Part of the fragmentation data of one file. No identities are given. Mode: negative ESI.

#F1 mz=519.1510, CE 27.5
<mz_array>59.012 71.013 101.023 132.021 134.036 137.060 160.016 175.039 181.050 191.071 193.050 235.061 337.093 343.103</mz_array>
<intensity_array>0.35 0.25 0.17 0.13 0.29 0.36 0.73 0.90 1.00 0.13 0.34 0.34 0.67 0.31</intensity_array>

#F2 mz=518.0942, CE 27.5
<mz_array>125.023 160.040 161.043 169.013 313.056 366.083 474.104 518.094</mz_array>
<intensity_array>0.15 1.00 0.05 0.21 0.18 0.17 0.12 0.13</intensity_array>

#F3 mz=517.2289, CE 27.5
<mz_array>59.013 71.013 101.023 125.023 135.044 161.024 161.096 169.013 179.034 187.112 189.091 202.027 473.109 517.230</mz_array>
<intensity_array>0.53 0.33 0.26 0.26 0.30 0.21 0.29 0.34 0.25 0.33 0.21 0.19 0.51 1.00</intensity_array>

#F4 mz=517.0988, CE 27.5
<mz_array>59.013 71.013 101.023 123.008 125.023 158.036 159.044 169.013 187.112 202.027 313.056 473.109 474.112 517.097</mz_array>
<intensity_array>0.15 0.13 0.09 0.08 0.34 0.19 0.10 0.50 0.09 0.30 0.11 1.00 0.13 0.39</intensity_array>

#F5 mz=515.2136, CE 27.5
<mz_array>59.013 71.013 85.028 89.023 101.023 113.023 123.008 125.024 151.003 169.013 201.149 363.202 497.204 515.212</mz_array>
<intensity_array>0.33 0.21 0.06 0.10 0.12 0.06 0.15 0.20 0.08 0.21 0.15 0.43 0.06 1.00</intensity_array>

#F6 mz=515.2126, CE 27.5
<mz_array>59.013 71.013 71.049 117.034 119.049 121.028 125.023 145.028 163.039 205.050 221.081 235.061 265.072 381.119</mz_array>
<intensity_array>1.00 0.07 0.03 0.04 0.04 0.05 0.03 0.11 0.05 0.04 0.12 0.03 0.09 0.05</intensity_array>

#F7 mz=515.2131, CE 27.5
<mz_array>59.013 71.013 381.119</mz_array>
<intensity_array>1.00 0.08 0.08</intensity_array>

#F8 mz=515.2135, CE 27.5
<mz_array>59.013 61.987 71.012 85.028 113.023 121.028 221.081 233.103 237.077 381.119</mz_array>
<intensity_array>1.00 0.05 0.09 0.03 0.04 0.05 0.04 0.04 0.03 0.12</intensity_array>

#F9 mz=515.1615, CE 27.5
<mz_array>59.013 71.013 73.028 83.049 89.023 93.033 101.023 111.044 113.023 137.024 155.034 173.045 179.055 341.109</mz_array>
<intensity_array>0.33 0.23 0.27 0.10 0.30 0.77 0.13 0.29 0.11 0.26 0.11 1.00 0.13 0.60</intensity_array>

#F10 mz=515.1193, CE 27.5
<mz_array>59.012 105.033 125.023 133.029 169.013 177.019 178.022 300.999 339.072 515.121</mz_array>
<intensity_array>0.05 0.04 0.06 0.10 0.09 1.00 0.05 0.04 0.05 0.06</intensity_array>

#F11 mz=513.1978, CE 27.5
<mz_array>59.013 71.013 91.054 95.013 109.065 123.008 125.023 135.044 155.071 169.014 179.034 301.000 443.099 513.196</mz_array>
<intensity_array>0.63 0.12 0.12 0.09 1.00 0.22 0.32 0.17 0.31 0.37 0.16 0.14 0.35 0.53</intensity_array>

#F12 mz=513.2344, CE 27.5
<mz_array>59.012 71.013 87.008 89.023 101.023 125.023 161.096 161.133 169.014 187.112 189.092 205.123 267.123 513.236</mz_array>
<intensity_array>1.00 0.41 0.24 0.28 0.17 0.19 0.40 0.21 0.22 0.69 0.37 0.27 0.22 0.96</intensity_array>

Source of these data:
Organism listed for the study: Triadica sebifera
Mass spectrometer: Q Exactive
Title: Reference metabolome of Triadica sebifera, several tissues, redundant spectra removed
